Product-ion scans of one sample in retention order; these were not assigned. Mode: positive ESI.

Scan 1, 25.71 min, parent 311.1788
mass <- c(123.0826, 107.0862, 121.0936, 235.0654, 105.0719, 156.8834, 132.0901, 149.0914, 147.0905, 111.0436)
ab <- c(100, 93, 86, 79, 66, 63, 61, 61, 54, 50)

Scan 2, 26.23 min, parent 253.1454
mass <- c(172.9546, 144.9593, 105.0686, 104.9568, 123.0850, 129.0686, 109.0677, 116.9969, 143.0775, 171.9769)
ab <- c(100, 92, 19, 16, 16, 14, 13, 12, 11, 11)

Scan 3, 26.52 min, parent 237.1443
mass <- c(123.0773, 118.9166, 119.0865, 105.0627, 104.0625, 127.0465, 120.9520, 135.0834, 208.0842, 108.9697)
ab <- c(100, 97, 91, 70, 52, 42, 40, 37, 37, 36)

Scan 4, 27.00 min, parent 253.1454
mass <- c(172.9543, 144.9582, 105.0709, 123.0777, 129.0674, 123.1071, 119.0878, 107.0862, 111.0821, 105.0291)
ab <- c(100, 70, 32, 32, 21, 19, 17, 17, 13, 13)

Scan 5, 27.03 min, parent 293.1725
mass <- c(123.0834, 196.9619, 136.9259, 118.9187, 128.0554, 113.9586, 117.9541, 173.0885, 142.0763, 137.0938)
ab <- c(100, 44, 42, 36, 33, 33, 29, 27, 25, 25)

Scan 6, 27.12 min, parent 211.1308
mass <- c(107.0458, 133.0964, 129.0683, 115.0460, 109.0707, 116.0559, 103.9521, 103.0525, 119.0919, 140.0442)
ab <- c(100, 98, 86, 86, 82, 79, 75, 68, 66, 62)

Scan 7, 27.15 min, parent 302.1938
mass <- c(109.0641, 125.0964, 112.8950, 109.0975, 121.0925, 149.0928, 128.0570, 112.0434, 128.0201, 177.0808)
ab <- c(100, 52, 47, 42, 41, 40, 38, 36, 25, 24)

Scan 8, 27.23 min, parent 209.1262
mass <- c(105.0669, 106.0717, 102.9980, 119.9884, 121.0989, 122.1001, 105.0369, 110.0892, 115.0524, 107.0832)
ab <- c(100, 99, 77, 70, 68, 66, 63, 56, 50, 40)

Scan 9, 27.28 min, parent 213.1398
mass <- c(121.0600, 188.1359, 143.0467, 128.0624, 114.9570, 100.9257, 186.0930, 118.9732, 119.0864, 157.0916)
ab <- c(100, 53, 47, 44, 41, 38, 34, 31, 30, 25)

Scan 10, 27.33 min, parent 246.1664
mass <- c(117.0642, 105.0692, 119.0804, 120.0869, 135.0813, 109.0610, 100.9217, 107.0842, 147.1106, 146.1053)
ab <- c(100, 94, 94, 76, 60, 59, 53, 49, 48, 45)

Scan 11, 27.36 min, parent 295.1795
mass <- c(105.0716, 118.9202, 123.0601, 118.9428, 107.0450, 105.0004, 136.9205, 119.0847, 109.0679, 114.9448)
ab <- c(100, 51, 47, 43, 36, 36, 34, 34, 32, 30)

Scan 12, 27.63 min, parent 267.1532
mass <- c(119.0814, 121.1001, 123.0853, 107.0868, 108.9701, 105.0687, 116.9943, 169.8991, 131.0923, 134.8894)
ab <- c(100, 53, 48, 40, 38, 37, 36, 35, 32, 31)

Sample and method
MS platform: 6530 QTOF/MS
Run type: blank
Dataset: sildenafil oral dosing in vivo data at rat, mouse
